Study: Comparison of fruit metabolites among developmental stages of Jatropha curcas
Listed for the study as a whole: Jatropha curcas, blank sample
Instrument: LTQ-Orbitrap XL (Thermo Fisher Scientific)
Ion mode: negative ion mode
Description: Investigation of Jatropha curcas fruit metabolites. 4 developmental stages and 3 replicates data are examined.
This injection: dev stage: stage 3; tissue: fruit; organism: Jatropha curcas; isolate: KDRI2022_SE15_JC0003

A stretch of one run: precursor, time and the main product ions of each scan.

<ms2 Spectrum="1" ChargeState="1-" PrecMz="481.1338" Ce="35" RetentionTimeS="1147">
<moz>435.001</moz>
<y>100</y>
</ms2>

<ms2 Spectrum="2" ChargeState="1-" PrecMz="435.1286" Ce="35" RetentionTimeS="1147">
<moz>125.106 137.003 271.120 289.073 297.018 313.088</moz>
<y>5 100 40 75 7 4</y>
</ms2>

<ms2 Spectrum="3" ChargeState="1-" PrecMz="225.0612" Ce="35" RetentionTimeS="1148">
<moz>178.988</moz>
<y>100</y>
</ms2>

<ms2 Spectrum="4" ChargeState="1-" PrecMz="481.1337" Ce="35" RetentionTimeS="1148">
<moz>435.135</moz>
<y>100</y>
</ms2>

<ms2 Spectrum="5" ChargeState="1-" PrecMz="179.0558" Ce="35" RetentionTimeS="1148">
<moz>71.028 87.053 88.960 101.118 113.058 118.892 125.155 131.073 135.083 142.964 149.085 161.003</moz>
<y>7 14 79 13 16 41 6 18 10 92 15 100</y>
</ms2>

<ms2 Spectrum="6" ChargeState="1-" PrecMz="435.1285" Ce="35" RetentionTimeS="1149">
<moz>125.033 137.004 271.089 289.048 297.140 313.130</moz>
<y>5 100 34 76 6 4</y>
</ms2>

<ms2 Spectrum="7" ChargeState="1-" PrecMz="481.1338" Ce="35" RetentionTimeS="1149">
<moz>435.138 463.095</moz>
<y>100 7</y>
</ms2>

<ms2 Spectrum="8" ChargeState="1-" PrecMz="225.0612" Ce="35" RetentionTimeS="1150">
<moz>179.082</moz>
<y>100</y>
</ms2>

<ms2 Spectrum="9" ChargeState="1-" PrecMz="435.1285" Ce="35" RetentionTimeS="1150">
<moz>125.106 137.023 271.057 289.108 297.192 313.153</moz>
<y>6 100 33 80 8 5</y>
</ms2>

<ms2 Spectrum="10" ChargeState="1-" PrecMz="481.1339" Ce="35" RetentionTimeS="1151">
<moz>355.263 435.101 463.053</moz>
<y>4 100 17</y>
</ms2>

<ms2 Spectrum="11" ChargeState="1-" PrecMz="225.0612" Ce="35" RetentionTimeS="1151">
<moz>178.949</moz>
<y>100</y>
</ms2>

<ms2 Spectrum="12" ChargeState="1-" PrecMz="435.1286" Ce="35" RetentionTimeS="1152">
<moz>125.062 136.998 271.044 289.102 297.170</moz>
<y>7 100 39 79 9</y>
</ms2>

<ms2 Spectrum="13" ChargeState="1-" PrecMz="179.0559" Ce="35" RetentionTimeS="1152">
<moz>87.036 89.068 101.019 113.077 116.975 118.926 125.129 130.894 134.983 143.008 149.083 160.999</moz>
<y>13 94 11 19 4 48 7 25 5 88 17 100</y>
</ms2>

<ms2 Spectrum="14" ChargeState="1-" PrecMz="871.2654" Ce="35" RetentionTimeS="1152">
<moz>289.074 434.990</moz>
<y>5 100</y>
</ms2>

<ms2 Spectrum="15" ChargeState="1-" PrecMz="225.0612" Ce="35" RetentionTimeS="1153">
<moz>179.061</moz>
<y>100</y>
</ms2>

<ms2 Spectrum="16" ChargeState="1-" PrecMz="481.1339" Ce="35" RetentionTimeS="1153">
<moz>355.125 435.149 463.120</moz>
<y>5 100 23</y>
</ms2>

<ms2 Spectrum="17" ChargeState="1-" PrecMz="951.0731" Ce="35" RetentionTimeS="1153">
<moz>932.852</moz>
<y>100</y>
</ms2>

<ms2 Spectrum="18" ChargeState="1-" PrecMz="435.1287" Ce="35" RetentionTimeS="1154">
<moz>137.006 271.071 289.071 297.114 313.141</moz>
<y>100 34 79 8 5</y>
</ms2>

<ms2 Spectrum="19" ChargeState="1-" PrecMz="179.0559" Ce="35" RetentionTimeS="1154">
<moz>71.052 87.035 89.044 101.024 107.120 113.144 118.950 125.095 131.018 134.995 143.140 149.065 159.088 160.972</moz>
<y>6 15 100 11 5 25 45 6 29 5 93 17 5 96</y>
</ms2>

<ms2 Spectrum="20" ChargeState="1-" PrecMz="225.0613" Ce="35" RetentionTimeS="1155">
<moz>178.969</moz>
<y>100</y>
</ms2>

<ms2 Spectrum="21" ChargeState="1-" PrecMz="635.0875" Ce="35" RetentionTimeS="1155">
<moz>465.052</moz>
<y>100</y>
</ms2>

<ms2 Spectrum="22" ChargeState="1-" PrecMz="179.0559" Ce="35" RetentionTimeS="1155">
<moz>71.068 87.092 88.973 101.040 112.986 117.093 118.985 125.018 130.997 135.036 143.006 148.951 161.022</moz>
<y>10 11 85 15 20 4 46 11 29 5 95 17 100</y>
</ms2>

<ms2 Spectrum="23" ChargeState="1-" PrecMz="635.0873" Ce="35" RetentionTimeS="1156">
<moz>465.048</moz>
<y>100</y>
</ms2>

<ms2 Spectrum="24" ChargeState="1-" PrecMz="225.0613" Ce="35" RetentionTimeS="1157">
<moz>178.996</moz>
<y>100</y>
</ms2>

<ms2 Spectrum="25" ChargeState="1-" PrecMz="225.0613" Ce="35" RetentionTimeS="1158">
<moz>178.952</moz>
<y>100</y>
</ms2>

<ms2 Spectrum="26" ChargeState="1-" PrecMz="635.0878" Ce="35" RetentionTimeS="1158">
<moz>465.037</moz>
<y>100</y>
</ms2>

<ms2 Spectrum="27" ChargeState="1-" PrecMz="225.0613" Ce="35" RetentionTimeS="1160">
<moz>178.947</moz>
<y>100</y>
</ms2>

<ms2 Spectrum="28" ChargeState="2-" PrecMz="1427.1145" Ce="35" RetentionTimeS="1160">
<moz>1427.643</moz>
<y>100</y>
</ms2>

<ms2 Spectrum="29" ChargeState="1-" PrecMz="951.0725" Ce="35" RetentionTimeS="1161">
<moz>932.816</moz>
<y>100</y>
</ms2>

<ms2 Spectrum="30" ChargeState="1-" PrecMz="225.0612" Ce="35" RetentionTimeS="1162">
<moz>179.056</moz>
<y>100</y>
</ms2>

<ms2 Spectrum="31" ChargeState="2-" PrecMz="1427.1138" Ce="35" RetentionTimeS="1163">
<moz>1427.264</moz>
<y>100</y>
</ms2>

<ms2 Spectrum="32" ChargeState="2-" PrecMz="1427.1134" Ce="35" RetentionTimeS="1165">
<moz>1426.689</moz>
<y>100</y>
</ms2>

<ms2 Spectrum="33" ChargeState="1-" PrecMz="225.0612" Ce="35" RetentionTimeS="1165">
<moz>178.947</moz>
<y>100</y>
</ms2>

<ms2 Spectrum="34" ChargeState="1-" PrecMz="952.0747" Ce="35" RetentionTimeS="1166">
<moz>933.240 933.891</moz>
<y>54 100</y>
</ms2>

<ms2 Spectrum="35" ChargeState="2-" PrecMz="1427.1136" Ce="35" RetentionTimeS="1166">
<moz>1427.452</moz>
<y>100</y>
</ms2>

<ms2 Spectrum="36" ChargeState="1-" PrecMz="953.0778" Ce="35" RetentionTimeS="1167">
<moz>934.107 934.893</moz>
<y>29 100</y>
</ms2>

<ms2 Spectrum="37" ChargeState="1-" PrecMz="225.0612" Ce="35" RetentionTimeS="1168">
<moz>178.931</moz>
<y>100</y>
</ms2>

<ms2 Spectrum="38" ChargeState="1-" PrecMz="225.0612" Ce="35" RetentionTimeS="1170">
<moz>178.966</moz>
<y>100</y>
</ms2>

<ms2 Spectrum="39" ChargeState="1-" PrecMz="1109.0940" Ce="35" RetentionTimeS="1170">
<moz>933.009 934.887 972.790 1048.743</moz>
<y>12 28 43 100</y>
</ms2>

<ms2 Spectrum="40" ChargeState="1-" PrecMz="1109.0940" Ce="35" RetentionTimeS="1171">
<moz>932.840 934.897 972.798 1048.730</moz>
<y>12 28 47 100</y>
</ms2>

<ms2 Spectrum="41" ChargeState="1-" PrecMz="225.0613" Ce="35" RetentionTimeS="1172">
<moz>179.046</moz>
<y>100</y>
</ms2>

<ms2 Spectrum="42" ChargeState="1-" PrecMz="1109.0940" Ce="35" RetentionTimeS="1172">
<moz>933.959 935.219 936.058 973.059 973.867 1049.215 1049.947</moz>
<y>14 7 26 8 45 25 100</y>
</ms2>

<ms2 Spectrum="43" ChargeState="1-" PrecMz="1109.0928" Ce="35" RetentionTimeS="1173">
<moz>933.014 934.908 972.796 1048.774</moz>
<y>12 29 44 100</y>
</ms2>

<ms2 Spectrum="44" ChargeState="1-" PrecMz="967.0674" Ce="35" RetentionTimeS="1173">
<moz>904.961 930.716 948.687</moz>
<y>13 5 100</y>
</ms2>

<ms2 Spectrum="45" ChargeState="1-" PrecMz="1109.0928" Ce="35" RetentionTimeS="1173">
<moz>933.959 935.130 935.905 972.961 973.851 1049.120 1049.855</moz>
<y>12 8 28 11 42 30 100</y>
</ms2>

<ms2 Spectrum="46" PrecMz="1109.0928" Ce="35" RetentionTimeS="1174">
<moz>932.987 935.014 972.812 1048.771</moz>
<y>12 26 47 100</y>
</ms2>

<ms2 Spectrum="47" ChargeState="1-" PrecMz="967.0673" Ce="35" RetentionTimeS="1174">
<moz>905.020 930.808 948.726</moz>
<y>11 4 100</y>
</ms2>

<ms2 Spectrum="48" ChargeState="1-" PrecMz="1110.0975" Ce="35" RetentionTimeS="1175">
<moz>933.027 933.933 935.368 936.013 973.023 973.852 1049.100 1049.784</moz>
<y>5 12 15 21 11 46 29 100</y>
</ms2>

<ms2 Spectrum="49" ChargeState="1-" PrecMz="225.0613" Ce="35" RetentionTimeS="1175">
<moz>178.925</moz>
<y>100</y>
</ms2>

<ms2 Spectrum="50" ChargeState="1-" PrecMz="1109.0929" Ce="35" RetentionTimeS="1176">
<moz>670.949 932.807 934.882 972.818 1048.717</moz>
<y>4 12 28 47 100</y>
</ms2>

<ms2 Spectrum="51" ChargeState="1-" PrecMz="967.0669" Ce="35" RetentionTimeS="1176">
<moz>904.783 948.756</moz>
<y>12 100</y>
</ms2>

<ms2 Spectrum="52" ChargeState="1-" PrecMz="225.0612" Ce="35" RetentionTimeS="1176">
<moz>178.972</moz>
<y>100</y>
</ms2>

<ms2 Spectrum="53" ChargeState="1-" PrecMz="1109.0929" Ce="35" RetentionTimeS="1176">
<moz>933.278 933.957 935.140 935.896 973.051 973.848 991.791 1049.035 1049.803</moz>
<y>6 11 7 24 11 43 4 14 100</y>
</ms2>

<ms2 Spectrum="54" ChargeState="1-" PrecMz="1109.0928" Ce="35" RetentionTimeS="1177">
<moz>932.960 934.994 972.842 990.925 1048.777</moz>
<y>13 25 51 5 100</y>
</ms2>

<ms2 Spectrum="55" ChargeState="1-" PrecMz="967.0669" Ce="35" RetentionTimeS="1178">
<moz>904.793 948.721</moz>
<y>12 100</y>
</ms2>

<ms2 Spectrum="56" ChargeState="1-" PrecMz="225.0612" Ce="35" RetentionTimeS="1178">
<moz>179.009</moz>
<y>100</y>
</ms2>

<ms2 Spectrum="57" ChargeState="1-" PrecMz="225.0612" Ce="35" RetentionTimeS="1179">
<moz>178.958</moz>
<y>100</y>
</ms2>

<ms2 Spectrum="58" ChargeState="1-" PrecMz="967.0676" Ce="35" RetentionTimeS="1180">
<moz>904.927 948.692</moz>
<y>10 100</y>
</ms2>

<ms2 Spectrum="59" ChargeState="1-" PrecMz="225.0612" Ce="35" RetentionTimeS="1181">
<moz>178.964</moz>
<y>100</y>
</ms2>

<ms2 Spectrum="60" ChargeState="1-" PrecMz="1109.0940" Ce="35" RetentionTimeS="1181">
<moz>671.041 932.872 934.891 972.367 972.970 990.947 1048.751</moz>
<y>5 17 30 12 63 9 100</y>
</ms2>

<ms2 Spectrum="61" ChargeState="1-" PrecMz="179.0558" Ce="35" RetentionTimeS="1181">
<moz>70.978 88.985 100.985 113.045 118.939 125.067 131.016 135.064 142.973 148.946 160.908</moz>
<y>11 78 10 22 51 12 23 7 94 13 100</y>
</ms2>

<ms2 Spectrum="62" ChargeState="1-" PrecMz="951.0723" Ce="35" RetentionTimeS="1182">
<moz>932.793</moz>
<y>100</y>
</ms2>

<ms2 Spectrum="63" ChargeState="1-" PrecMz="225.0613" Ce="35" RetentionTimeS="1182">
<moz>178.938</moz>
<y>100</y>
</ms2>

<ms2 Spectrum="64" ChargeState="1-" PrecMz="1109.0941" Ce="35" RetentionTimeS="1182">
<moz>670.938 932.838 934.944 972.788 990.794 1048.746</moz>
<y>5 16 35 75 12 100</y>
</ms2>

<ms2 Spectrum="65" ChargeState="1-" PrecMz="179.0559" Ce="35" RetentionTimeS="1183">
<moz>71.089 87.032 89.003 101.019 113.027 118.993 130.900 135.137 143.071 148.977 160.905</moz>
<y>7 12 86 11 26 55 22 4 86 19 100</y>
</ms2>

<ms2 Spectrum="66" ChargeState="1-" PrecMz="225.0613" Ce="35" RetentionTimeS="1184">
<moz>178.960</moz>
<y>100</y>
</ms2>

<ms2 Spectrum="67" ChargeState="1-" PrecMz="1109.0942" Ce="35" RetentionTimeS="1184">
<moz>671.008 932.915 934.902 945.003 972.811 990.781 1048.748</moz>
<y>6 17 39 5 88 17 100</y>
</ms2>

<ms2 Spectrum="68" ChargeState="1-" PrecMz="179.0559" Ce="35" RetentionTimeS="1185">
<moz>71.004 87.079 88.954 100.905 113.037 117.062 118.957 125.054 130.997 135.034 143.038 149.045 160.926</moz>
<y>10 14 84 14 19 8 47 4 16 11 100 11 96</y>
</ms2>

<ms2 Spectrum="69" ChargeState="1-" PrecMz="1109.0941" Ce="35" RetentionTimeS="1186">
<moz>670.987 933.038 934.869 944.894 972.752 990.916 1048.775</moz>
<y>5 13 33 4 79 15 100</y>
</ms2>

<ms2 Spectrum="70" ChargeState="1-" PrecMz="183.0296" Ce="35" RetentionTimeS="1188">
<moz>123.968 168.045</moz>
<y>84 100</y>
</ms2>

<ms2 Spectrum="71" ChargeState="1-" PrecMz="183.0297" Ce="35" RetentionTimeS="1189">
<moz>124.072 167.944</moz>
<y>93 100</y>
</ms2>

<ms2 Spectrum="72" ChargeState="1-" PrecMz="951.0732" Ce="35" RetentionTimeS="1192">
<moz>932.809</moz>
<y>100</y>
</ms2>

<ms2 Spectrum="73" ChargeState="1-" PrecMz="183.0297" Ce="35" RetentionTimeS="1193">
<moz>123.963 167.986</moz>
<y>85 100</y>
</ms2>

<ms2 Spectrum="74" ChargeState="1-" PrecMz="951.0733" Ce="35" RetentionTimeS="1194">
<moz>932.851</moz>
<y>100</y>
</ms2>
